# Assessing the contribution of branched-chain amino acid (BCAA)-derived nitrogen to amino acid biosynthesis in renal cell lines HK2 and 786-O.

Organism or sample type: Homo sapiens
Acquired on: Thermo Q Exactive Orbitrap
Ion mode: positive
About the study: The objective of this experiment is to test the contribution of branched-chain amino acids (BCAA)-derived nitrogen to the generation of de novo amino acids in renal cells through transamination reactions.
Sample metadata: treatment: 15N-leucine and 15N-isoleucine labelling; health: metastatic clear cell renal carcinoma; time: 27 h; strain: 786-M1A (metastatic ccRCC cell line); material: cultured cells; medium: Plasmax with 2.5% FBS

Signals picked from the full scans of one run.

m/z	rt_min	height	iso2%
84.044	10.60	1.6e7	-
171.076	10.60	9.7e6	-
85.041	10.60	4.3e6	-
148.060	10.63	5.9e8	1
149.057	10.63	1.6e8	1
130.050	10.63	1.5e8	1
131.047	10.63	3.6e7	1
102.055	10.63	2.3e7	-
131.053	10.63	8.6e6	4
172.073	10.63	2.6e6	-
103.052	10.65	6.6e6	-
148.055	10.67	4.0e6	-
123.055	10.67	3.7e6	-
114.091	10.67	2.2e6	-
359.147	10.67	1.4e6	-
664.114	10.69	2.6e7	10
132.076	10.71	8.7e6	-
136.062	10.71	1.2e6	-
332.561	10.73	1.4e7	-
542.067	10.73	1.2e6	-
216.062	10.75	2.1e7	1
212.095	10.77	1.1e8	4
194.084	10.77	1.1e7	-
238.044	10.77	4.2e6	-
114.091	10.77	2.3e6	-
473.118	10.77	2.1e6	-
427.150	10.77	1.9e6	-
361.182	10.77	1.8e6	-
198.052	10.77	1.2e6	-
123.055	10.80	4.5e6	-
227.113	10.80	2.7e6	-
159.076	10.80	1.3e6	-
156.076	10.88	9.5e6	-
114.091	10.92	2.6e6	-
111.117	10.92	1.3e6	-
134.044	10.94	1.7e7	1
135.042	10.94	4.4e6	1
88.039	10.94	1.4e6	-
176.103	10.97	6.6e7	1
159.076	10.97	3.7e7	1
113.071	10.97	2.1e6	-
84.044	10.99	1.6e6	-
116.070	10.99	1.1e6	-
198.084	11.01	1.2e7	-
214.058	11.01	1.5e6	-
245.113	11.01	1.4e6	-
111.066	11.09	1.5e6	-
188.175	11.17	1.1e6	-
250.050	11.19	2.9e6	-
184.073	11.28	1.3e8	1
100.112	11.28	2.1e7	-
262.050	11.28	5.2e6	-
206.055	11.28	4.4e6	-
111.117	11.28	1.4e6	-
132.076	11.32	3.5e6	-
100.112	11.36	2.5e7	-
111.066	11.38	1.5e6	-
100.112	11.40	2.4e7	-
114.091	11.43	2.7e6	-
489.113	11.51	1.7e6	-
234.076	11.53	2.7e7	4
203.052	11.53	2.8e6	-
123.055	11.53	1.6e6	-
244.078	11.53	1.6e6	-
111.117	11.53	1.5e6	-
114.091	11.55	2.4e6	-
216.066	11.55	2.4e6	-
132.076	11.57	1.0e7	-
258.109	11.57	5.9e6	-
162.112	11.57	4.3e6	-
400.141	11.57	3.3e6	-
116.070	11.57	2.1e6	-
399.143	11.59	1.3e7	-
183.110	11.59	5.5e6	-
161.128	11.59	3.1e6	-
608.087	11.63	4.4e6	8
204.086	11.63	2.0e6	-
212.043	11.65	5.5e6	-
114.091	11.68	2.4e6	-
104.107	11.78	1.7e7	-
111.066	11.78	1.5e6	-
101.071	11.78	1.4e6	-
128.953	11.80	1.1e6	-
104.107	11.82	3.8e7	-
104.107	11.91	5.3e7	-
146.165	11.91	5.7e6	-
105.110	11.91	3.0e6	-
261.120	12.01	1.3e6	-
131.118	12.04	2.9e6	-
308.090	12.06	4.1e6	3
148.060	12.06	2.5e6	-
114.091	12.10	2.9e6	-
288.252	12.12	1.3e6	-
265.111	12.29	1.7e6	5
144.982	12.35	2.4e7	46
428.036	12.35	1.7e6	-
584.087	12.44	1.9e6	7
239.138	12.46	4.0e6	-
405.008	12.46	1.3e6	-
422.035	12.46	1.1e6	-
